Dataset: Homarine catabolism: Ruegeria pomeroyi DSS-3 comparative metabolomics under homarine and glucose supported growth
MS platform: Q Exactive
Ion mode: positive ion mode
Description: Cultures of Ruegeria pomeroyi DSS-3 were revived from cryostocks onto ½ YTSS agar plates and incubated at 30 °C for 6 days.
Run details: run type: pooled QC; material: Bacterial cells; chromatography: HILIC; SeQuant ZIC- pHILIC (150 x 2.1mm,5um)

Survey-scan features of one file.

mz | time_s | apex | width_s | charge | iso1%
110.0717 | 241 | 2.5e5 | 4 | - | -
102.0666 | 241 | 2.1e5 | 4 | - | -
89.0715 | 241 | 1.7e5 | 4 | - | -
85.0767 | 241 | 1.7e5 | 4 | - | -
75.0560 | 241 | 1.7e5 | 4 | - | -
84.0563 | 241 | 1.7e5 | 4 | - | -
124.0871 | 241 | 1.6e5 | 4 | - | -
122.0715 | 241 | 1.6e5 | 4 | - | -
126.0664 | 241 | 1.5e5 | 4 | - | -
103.0871 | 241 | 1.4e5 | 4 | - | -
145.0973 | 241 | 1.4e5 | 4 | - | -
151.0974 | 241 | 1.4e5 | 4 | - | -
338.3419 | 243 | 5.5e5 | 544 | - | -
114.0917 | 243 | 2.2e5 | 31 | - | -
130.1592 | 247 | 2.2e6 | 9 | 1 | 8
61.0405 | 247 | 2.4e5 | 192 | - | -
114.0917 | 248 | 2.1e5 | 21 | - | -
144.1748 | 248 | 1.5e5 | 10 | 1 | 14
339.3454 | 248 | 1.4e5 | 500 | - | -
181.1275 | 249 | 7.2e5 | 10 | 1 | 10
164.1010 | 249 | 2.0e5 | 10 | 1 | 9
98.0718 | 254 | 1.7e6 | 4 | - | -
101.0714 | 254 | 6.6e5 | 4 | - | -
73.0768 | 254 | 5.9e5 | 4 | - | -
112.0873 | 254 | 5.4e5 | 4 | - | -
140.0819 | 254 | 4.0e5 | 4 | - | -
110.0717 | 254 | 3.7e5 | 4 | - | -
97.0766 | 254 | 3.5e5 | 4 | - | -
137.0823 | 254 | 3.1e5 | 7 | - | -
102.0667 | 254 | 2.6e5 | 4 | - | -
124.0871 | 254 | 2.4e5 | 4 | - | -
122.0716 | 254 | 2.4e5 | 4 | - | -
117.0662 | 254 | 2.0e5 | 4 | - | -
95.0609 | 254 | 1.9e5 | 130 | - | -
151.0975 | 254 | 1.9e5 | 4 | - | -
128.0820 | 254 | 1.8e5 | 5 | - | -
126.0664 | 254 | 1.8e5 | 4 | - | -
84.0563 | 254 | 1.7e5 | 4 | - | -
154.0976 | 254 | 1.7e5 | 5 | - | -
114.0666 | 254 | 1.7e5 | 4 | - | -
125.0824 | 254 | 1.6e5 | 4 | - | -
89.0716 | 254 | 1.5e5 | 4 | - | -
136.0871 | 254 | 1.5e5 | 4 | - | -
113.0713 | 254 | 1.4e5 | 4 | - | -
95.0245 | 259 | 1.8e5 | 53 | - | -
86.0607 | 261 | 1.7e5 | 34 | - | -
114.0917 | 270 | 2.1e5 | 13 | - | -
88.0763 | 273 | 3.3e5 | 19 | 1 | 5
118.0655 | 281 | 2.3e5 | 49 | - | -
100.0762 | 281 | 1.6e5 | 13 | 1 | 7
118.0655 | 285 | 2.3e5 | 35 | - | -
114.0917 | 285 | 2.2e5 | 9 | - | -
86.0607 | 288 | 2.0e5 | 61 | - | -
88.0763 | 290 | 1.8e5 | 19 | - | -
114.0917 | 290 | 2.2e5 | 8 | - | -
62.0609 | 291 | 1.5e5 | 146 | - | -
144.1384 | 291 | 1.4e5 | 24 | 1 | 13
268.1042 | 295 | 5.6e6 | 27 | 1 | 10
114.0917 | 298 | 2.2e5 | 21 | - | -
107.9673 | 300 | 1.4e5 | 17 | - | -
136.0619 | 303 | 1.1e6 | 29 | - | -
98.0719 | 305 | 4.6e5 | 4 | - | -
97.0766 | 305 | 4.0e5 | 4 | - | -
112.0874 | 305 | 3.8e5 | 4 | - | -
122.0717 | 305 | 2.6e5 | 4 | - | -
110.0718 | 305 | 2.5e5 | 4 | - | -
137.0824 | 305 | 2.2e5 | 5 | - | -
140.0820 | 305 | 2.1e5 | 4 | - | -
124.0872 | 305 | 2.1e5 | 4 | - | -
136.0871 | 305 | 2.0e5 | 4 | - | -
151.0975 | 305 | 1.5e5 | 4 | - | -
125.0825 | 305 | 1.4e5 | 4 | - | -
98.0718 | 312 | 3.3e5 | 4 | - | -
73.0768 | 312 | 2.3e5 | 4 | - | -
166.0803 | 317 | 3.9e5 | 42 | - | -
98.0718 | 334 | 2.5e5 | 3 | - | -
143.0836 | 335 | 1.7e5 | 6 | - | -
143.0835 | 345 | 7.0e5 | 8 | - | -
97.0845 | 345 | 2.8e5 | 8 | - | -
277.1993 | 345 | 1.9e5 | 422 | 1 | 9
123.1001 | 346 | 3.5e5 | 41 | - | -
120.0811 | 348 | 4.0e5 | 13 | - | -
276.1960 | 349 | 1.1e6 | 536 | - | -
143.0835 | 349 | 8.4e5 | 4 | - | -
95.0246 | 349 | 2.0e5 | 140 | - | -
161.1075 | 349 | 1.9e5 | 431 | 1 | 14
97.0845 | 350 | 3.5e5 | 5 | - | -
147.0918 | 356 | 2.2e5 | 413 | - | -
166.0864 | 357 | 6.9e5 | 27 | 1 | 9
97.0845 | 357 | 5.3e5 | 7 | - | -
120.0811 | 357 | 5.2e5 | 19 | - | -
92.0375 | 359 | 1.1e6 | 552 | - | -
122.0967 | 361 | 3.7e6 | 477 | - | -
138.0551 | 361 | 1.7e6 | 25 | 1 | 7
97.0845 | 361 | 6.4e5 | 5 | 1 | 9
60.0452 | 361 | 3.5e5 | 74 | - | -
178.1592 | 361 | 2.6e5 | 468 | - | -
123.0919 | 361 | 1.5e5 | 67 | - | -
141.0738 | 362 | 6.5e7 | 25 | 1 | 6
142.0801 | 362 | 2.1e7 | 25 | 1 | 8
83.0611 | 362 | 2.9e6 | 670 | 1 | 5
98.0718 | 362 | 1.9e6 | 4 | - | -
199.1271 | 362 | 1.7e6 | 24 | - | -
73.0768 | 362 | 1.1e6 | 4 | - | -
112.0873 | 362 | 7.3e5 | 4 | - | -
101.0714 | 362 | 7.3e5 | 4 | - | -
200.1338 | 362 | 4.7e5 | 22 | - | -
110.0717 | 362 | 4.0e5 | 4 | - | -
140.0821 | 362 | 3.9e5 | 5 | - | -
97.0766 | 362 | 3.9e5 | 4 | - | -
102.0667 | 362 | 3.2e5 | 5 | - | -
124.0872 | 362 | 2.7e5 | 4 | - | -
95.0610 | 362 | 2.7e5 | 29 | - | -
99.0558 | 362 | 2.6e5 | 5 | - | -
75.0560 | 362 | 2.5e5 | 4 | - | -
113.0713 | 362 | 2.3e5 | 5 | - | -
125.0824 | 362 | 2.3e5 | 4 | - | -
100.0762 | 362 | 2.2e5 | 260 | - | -
126.0664 | 362 | 2.1e5 | 7 | - | -
85.0767 | 362 | 2.1e5 | 4 | - | -
89.0716 | 362 | 2.1e5 | 7 | - | -
174.1366 | 362 | 1.8e5 | 27 | - | -
84.0563 | 362 | 1.7e5 | 7 | - | -
114.0665 | 362 | 1.7e5 | 5 | - | -
103.0871 | 362 | 1.5e5 | 4 | - | -
140.0678 | 363 | 2.7e5 | 25 | - | -
97.0845 | 365 | 6.2e5 | 5 | - | -
114.0917 | 367 | 3.1e5 | 172 | 1 | 8
81.0454 | 367 | 1.8e5 | 272 | - | -
136.1122 | 368 | 5.3e5 | 409 | - | -
118.0655 | 369 | 2.8e5 | 172 | - | -
261.1212 | 370 | 1.8e5 | 270 | - | -
88.0763 | 370 | 1.7e5 | 75 | - | -
106.0867 | 372 | 1.4e5 | 91 | - | -
61.0405 | 377 | 3.2e5 | 117 | - | -
60.0452 | 397 | 2.5e5 | 17 | - | -
88.0763 | 398 | 1.5e5 | 21 | - | -
137.0460 | 407 | 3.3e5 | 20 | 1 | 6
60.0452 | 412 | 2.9e5 | 20 | - | -
88.0763 | 417 | 1.6e5 | 90 | - | -
90.0920 | 421 | 4.1e5 | 15 | 1 | 5
197.1225 | 428 | 7.9e5 | 27 | - | -
196.1162 | 428 | 1.5e5 | 29 | - | -
123.0406 | 428 | 2.6e5 | 41 | - | -
86.1362 | 428 | 2.5e5 | 8 | - | -
98.0718 | 429 | 7.7e5 | 4 | - | -
73.0768 | 429 | 3.4e5 | 4 | - | -
101.0715 | 429 | 3.2e5 | 4 | - | -
138.0884 | 434 | 1.8e5 | 26 | 1 | 10
128.9537 | 435 | 2.5e5 | 95 | - | -
85.1328 | 438 | 2.0e7 | 17 | 1 | 3
66.1161 | 438 | 1.1e6 | 17 | 1 | 3
68.1302 | 438 | 4.6e5 | 17 | - | -
60.0452 | 438 | 4.3e5 | 29 | - | -
127.0729 | 438 | 2.7e5 | 15 | - | -
132.1021 | 438 | 2.4e5 | 18 | - | -
84.1266 | 438 | 1.5e5 | 16 | - | -
162.0762 | 439 | 3.5e5 | 16 | 1 | 7
169.2572 | 440 | 2.6e5 | 11 | - | -
118.0520 | 440 | 1.5e5 | 6 | - | -
98.0718 | 444 | 2.3e6 | 4 | - | -
73.0768 | 444 | 1.3e6 | 4 | - | -
101.0715 | 444 | 1.3e6 | 4 | - | -
112.0873 | 444 | 6.0e5 | 4 | - | -
102.0667 | 444 | 5.2e5 | 4 | - | -
141.0739 | 444 | 3.8e5 | 4 | - | -
140.0820 | 444 | 3.7e5 | 4 | - | -
110.0717 | 444 | 3.4e5 | 4 | - | -
97.0766 | 444 | 3.2e5 | 4 | - | -
75.0560 | 444 | 3.1e5 | 4 | - | -
89.0716 | 444 | 2.8e5 | 4 | - | -
126.0665 | 444 | 2.5e5 | 4 | - | -
87.0560 | 444 | 2.3e5 | 4 | - | -
112.0510 | 444 | 2.2e5 | 17 | - | -
137.0823 | 444 | 2.2e5 | 5 | - | -
84.0563 | 444 | 2.1e5 | 4 | - | -
128.0821 | 444 | 2.0e5 | 5 | - | -
113.0714 | 444 | 1.9e5 | 4 | - | -
114.0666 | 444 | 1.9e5 | 4 | - | -
99.0558 | 444 | 1.9e5 | 4 | - | -
124.0872 | 444 | 1.8e5 | 4 | - | -
115.0870 | 444 | 1.8e5 | 6 | - | -
88.0512 | 444 | 1.5e5 | 4 | - | -
85.0767 | 444 | 1.5e5 | 4 | - | -
151.0977 | 444 | 1.4e5 | 5 | - | -
116.0517 | 445 | 2.3e5 | 14 | - | -
117.0487 | 446 | 9.3e6 | 15 | 1 | 2
233.0896 | 446 | 5.1e5 | 11 | - | -
139.0304 | 446 | 4.6e5 | 16 | - | -
62.0609 | 448 | 2.7e5 | 125 | - | -
123.1001 | 448 | 2.0e5 | 34 | - | -
106.0867 | 453 | 1.6e5 | 162 | - | -
95.0246 | 454 | 1.9e5 | 65 | - | -
64.0166 | 456 | 1.6e5 | 110 | - | -
181.0116 | 458 | 3.3e7 | 16 | 1 | 3
180.0083 | 458 | 6.2e5 | 16 | - | -
141.1136 | 458 | 2.4e5 | 268 | - | -
250.0512 | 458 | 1.5e5 | 80 | - | -
118.1230 | 458 | 8.7e5 | 23 | 1 | 8
164.0568 | 458 | 2.0e5 | 15 | - | -
186.0388 | 458 | 1.9e5 | 13 | - | -
133.0991 | 459 | 6.2e5 | 15 | 1 | 9
60.0452 | 459 | 4.9e5 | 27 | - | -
153.0773 | 460 | 1.7e6 | 15 | 1 | 6
136.0508 | 460 | 4.1e5 | 15 | 1 | 7
87.0941 | 461 | 2.3e5 | 13 | - | -
171.1129 | 463 | 1.6e6 | 256 | - | -
146.9805 | 463 | 4.8e5 | 212 | 1 | 6
141.0739 | 465 | 2.8e5 | 4 | - | -
124.1003 | 466 | 2.2e7 | 17 | - | -
123.0970 | 468 | 5.5e5 | 16 | - | -
182.1533 | 468 | 1.9e5 | 17 | - | -
118.0866 | 469 | 5.5e6 | 997 | 1 | 5
86.0607 | 469 | 3.2e5 | 173 | - | -
128.9537 | 469 | 2.5e5 | 39 | - | -
123.1033 | 469 | 1.8e5 | 17 | - | -
60.0582 | 469 | 1.6e5 | 26 | - | -
98.0718 | 471 | 3.8e5 | 4 | - | -
73.0768 | 471 | 2.4e5 | 4 | - | -
137.0460 | 478 | 2.3e5 | 18 | 1 | 8
291.0700 | 478 | 2.0e5 | 18 | 1 | 12
123.1001 | 481 | 1.8e5 | 114 | - | -
98.0718 | 485 | 4.4e5 | 4 | - | -
73.0768 | 485 | 2.7e5 | 4 | - | -
139.1429 | 489 | 2.0e5 | 24 | 1 | 8
139.0504 | 489 | 1.6e5 | 41 | - | -
95.0246 | 490 | 1.6e5 | 27 | - | -
130.1593 | 492 | 8.7e5 | 40 | 1 | 8
190.1076 | 493 | 8.2e5 | 153 | - | -
118.0655 | 497 | 2.3e5 | 8 | - | -
118.0655 | 503 | 2.2e5 | 4 | - | -
199.0378 | 503 | 1.6e5 | 23 | - | -
197.0398 | 504 | 1.5e5 | 23 | - | -
88.0763 | 506 | 1.4e5 | 5 | - | -
141.0739 | 508 | 1.4e5 | 7 | - | -
118.0655 | 510 | 2.2e5 | 10 | - | -
134.0814 | 510 | 2.0e5 | 17 | - | -
112.0509 | 512 | 1.8e5 | 10 | - | -
88.0763 | 512 | 1.4e5 | 5 | - | -
126.8955 | 513 | 1.9e5 | 32 | - | -
124.8976 | 514 | 1.8e5 | 32 | - | -
112.0509 | 516 | 1.8e5 | 5 | - | -
194.1178 | 517 | 6.6e5 | 18 | - | -
60.0582 | 520 | 1.6e5 | 15 | - | -
105.0744 | 520 | 1.9e5 | 165 | - | -
138.0551 | 523 | 2.5e5 | 14 | - | -
139.0180 | 524 | 3.0e5 | 109 | - | -
94.0457 | 524 | 1.4e5 | 98 | - | -
155.0542 | 525 | 9.7e6 | 15 | 1 | 4
177.0362 | 525 | 4.3e6 | 15 | 1 | 5
193.0102 | 525 | 7.9e5 | 14 | 1 | 5
60.0452 | 525 | 5.8e5 | 54 | - | -
218.0628 | 525 | 3.5e5 | 14 | - | -
61.0405 | 525 | 3.2e5 | 79 | - | -
118.0655 | 525 | 2.3e5 | 15 | - | -
154.0571 | 525 | 2.0e5 | 14 | - | -
152.0568 | 525 | 1.8e5 | 15 | - | -
258.1177 | 526 | 1.8e5 | 13 | 1 | 10
331.0831 | 527 | 2.0e5 | 10 | - | -
60.0582 | 528 | 1.9e5 | 17 | 1 | 8
128.9537 | 530 | 2.3e5 | 22 | - | -
144.9823 | 531 | 1.0e6 | 238 | - | -
72.0816 | 532 | 2.1e5 | 19 | - | -
261.1447 | 533 | 4.3e5 | 25 | 1 | 12
118.0655 | 536 | 2.5e5 | 12 | - | -
126.1367 | 537 | 8.8e5 | 15 | 1 | 6
86.0607 | 537 | 3.5e5 | 33 | - | -
104.0711 | 537 | 3.8e6 | 199 | - | -
295.1290 | 537 | 1.7e5 | 11 | 1 | 17
80.1317 | 538 | 3.2e5 | 15 | - | -
62.0609 | 539 | 5.6e5 | 48 | - | -
215.0817 | 539 | 1.7e5 | 15 | - | -
122.0815 | 546 | 1.4e6 | 14 | 1 | 4
80.9486 | 546 | 2.0e5 | 17 | - | -
60.0582 | 547 | 1.7e5 | 17 | - | -
118.0655 | 549 | 2.4e5 | 7 | - | -
114.0917 | 549 | 2.2e5 | 116 | - | -
143.0817 | 553 | 4.2e5 | 14 | 1 | 6
158.1177 | 562 | 3.3e6 | 13 | 1 | 9
116.0710 | 563 | 1.5e6 | 14 | 1 | 6
121.1023 | 564 | 1.5e5 | 13 | - | -
123.1148 | 565 | 2.7e6 | 14 | 1 | 6
122.1085 | 565 | 6.0e5 | 14 | - | -
70.0659 | 565 | 1.9e5 | 15 | - | -
194.1178 | 566 | 3.3e5 | 19 | - | -
77.1098 | 566 | 2.1e5 | 13 | - | -
182.0814 | 567 | 1.8e5 | 11 | - | -
94.0456 | 568 | 2.0e5 | 44 | 1 | 10
213.0987 | 571 | 3.9e5 | 48 | - | -
118.0655 | 576 | 2.7e5 | 33 | - | -
177.0436 | 577 | 3.2e5 | 20 | - | -
179.0406 | 577 | 3.2e5 | 21 | - | -
721.0557 | 577 | 2.8e5 | 21 | - | -
716.0620 | 577 | 2.7e5 | 20 | - | -
60.0582 | 577 | 2.3e5 | 38 | - | -
607.0605 | 577 | 2.0e5 | 19 | - | -
660.0641 | 577 | 1.8e5 | 20 | - | -
393.0505 | 577 | 1.6e5 | 19 | - | -
711.0704 | 578 | 3.6e6 | 21 | 1 | 9
554.0574 | 578 | 3.0e5 | 17 | 1 | 47
553.0590 | 578 | 2.9e5 | 18 | - | -
336.0532 | 578 | 2.1e5 | 22 | - | -
551.0620 | 578 | 1.9e5 | 17 | - | -
718.0591 | 578 | 1.5e5 | 21 | - | -
391.0534 | 578 | 1.5e5 | 21 | - | -
285.0469 | 578 | 1.4e5 | 20 | - | -
161.0921 | 579 | 2.5e7 | 10 | 1 | 7
144.0656 | 579 | 7.7e6 | 10 | 1 | 7
130.0501 | 579 | 7.9e5 | 10 | - | -
115.0869 | 579 | 6.5e5 | 10 | 1 | 6
84.0450 | 579 | 6.3e5 | 10 | 1 | 6
707.0764 | 579 | 4.5e5 | 19 | - | -
497.0602 | 579 | 2.8e5 | 20 | - | -
658.0670 | 579 | 1.7e5 | 20 | - | -
212.0952 | 580 | 5.4e6 | 48 | - | -
499.0572 | 580 | 3.7e5 | 20 | 1 | 9
552.0604 | 580 | 3.1e5 | 18 | - | -
162.0897 | 580 | 2.0e5 | 10 | - | -
194.0099 | 580 | 1.7e5 | 36 | - | -
446.0539 | 581 | 3.7e5 | 21 | - | -
340.0474 | 581 | 3.5e5 | 22 | - | -
448.0510 | 581 | 2.3e5 | 20 | - | -
196.0070 | 581 | 1.4e5 | 35 | - | -
713.0673 | 582 | 4.1e6 | 21 | 1 | 9
719.0585 | 582 | 8.6e5 | 20 | - | -
338.0502 | 582 | 4.5e5 | 21 | - | -
550.0635 | 582 | 1.5e5 | 18 | - | -
717.0614 | 583 | 1.9e6 | 20 | - | -
709.0734 | 583 | 1.8e6 | 20 | 1 | 8
605.0635 | 583 | 2.1e5 | 14 | - | -
444.0569 | 584 | 3.2e5 | 21 | - | -
102.1282 | 585 | 6.0e5 | 23 | 1 | 8
182.0331 | 589 | 3.4e5 | 21 | - | -
198.0107 | 589 | 2.6e5 | 31 | - | -
98.0718 | 589 | 2.4e5 | 4 | - | -
158.1177 | 589 | 1.7e5 | 4 | - | -
156.9841 | 589 | 1.7e5 | 26 | - | -
111.0921 | 589 | 1.5e5 | 4 | - | -
184.0304 | 589 | 1.4e5 | 20 | - | -
112.0873 | 589 | 1.4e5 | 4 | - | -
94.0456 | 593 | 2.1e5 | 14 | - | -
80.9486 | 594 | 1.8e5 | 6 | - | -
118.0655 | 594 | 2.6e5 | 19 | - | -
60.0582 | 596 | 1.9e5 | 8 | - | -
104.0711 | 597 | 3.2e6 | 80 | - | -
256.0818 | 597 | 1.5e5 | 13 | - | -
234.0772 | 599 | 2.5e5 | 58 | - | -
143.0817 | 601 | 2.7e6 | 13 | 1 | 7
158.1541 | 601 | 1.8e5 | 38 | - | -
247.1291 | 602 | 6.1e5 | 14 | 1 | 12
97.0766 | 602 | 2.6e5 | 14 | 1 | 6
94.0456 | 602 | 2.0e5 | 10 | - | -
61.0405 | 603 | 2.1e5 | 7 | - | -
86.0607 | 604 | 2.9e5 | 31 | - | -
60.0582 | 605 | 1.8e5 | 7 | - | -
247.0581 | 605 | 1.5e5 | 12 | - | -
162.0762 | 608 | 3.6e6 | 11 | 1 | 7
98.0606 | 608 | 3.4e5 | 11 | 1 | 5
116.0710 | 609 | 1.6e5 | 13 | - | -
94.0457 | 611 | 2.2e5 | 12 | - | -
105.0744 | 613 | 1.5e5 | 70 | - | -
118.0655 | 614 | 2.4e5 | 12 | - | -
60.0582 | 617 | 1.8e5 | 19 | - | -
158.1178 | 620 | 3.9e5 | 13 | 1 | 11
118.0655 | 623 | 2.4e5 | 17 | - | -
61.0405 | 623 | 1.9e5 | 5 | - | -
128.9537 | 624 | 2.5e5 | 85 | - | -
101.0715 | 628 | 3.3e5 | 4 | - | -
98.0718 | 628 | 1.9e5 | 4 | - | -
73.0768 | 628 | 1.8e5 | 4 | - | -
87.0923 | 628 | 1.4e5 | 4 | - | -
61.0405 | 629 | 2.2e5 | 33 | - | -
86.0607 | 631 | 2.5e5 | 31 | - | -
120.0659 | 633 | 2.7e5 | 13 | 1 | 5
130.0473 | 638 | 3.5e5 | 12 | - | -
191.1028 | 641 | 1.9e5 | 15 | 1 | 13
94.0457 | 644 | 2.5e5 | 33 | - | -
60.0583 | 645 | 1.9e5 | 8 | - | -
169.1275 | 646 | 1.5e5 | 41 | - | -
181.1275 | 649 | 1.7e5 | 39 | - | -
129.0661 | 650 | 7.6e5 | 12 | 1 | 6
94.0456 | 655 | 2.5e5 | 8 | - | -
86.0607 | 659 | 1.9e5 | 84 | - | -
93.0744 | 670 | 1.9e6 | 13 | 1 | 3
90.0556 | 670 | 5.5e5 | 13 | 1 | 4
290.1347 | 670 | 1.9e5 | 13 | 1 | 13
124.0414 | 673 | 2.9e5 | 17 | - | -
203.0528 | 673 | 1.6e5 | 34 | 1 | 9
97.9919 | 677 | 3.0e5 | 90 | - | -
101.0715 | 681 | 4.2e5 | 16 | - | -
191.0405 | 681 | 2.4e5 | 13 | - | -
151.0478 | 681 | 1.5e5 | 12 | - | -
169.0585 | 682 | 1.5e6 | 13 | 1 | 6
147.0765 | 683 | 3.0e7 | 13 | 1 | 6
130.0501 | 683 | 1.7e7 | 13 | 1 | 6
84.0451 | 683 | 3.5e6 | 13 | 1 | 5
171.0766 | 683 | 1.5e6 | 13 | 1 | 8
148.0738 | 683 | 2.3e5 | 12 | - | -
210.0725 | 683 | 2.2e5 | 14 | - | -
185.0325 | 683 | 2.0e5 | 12 | - | -
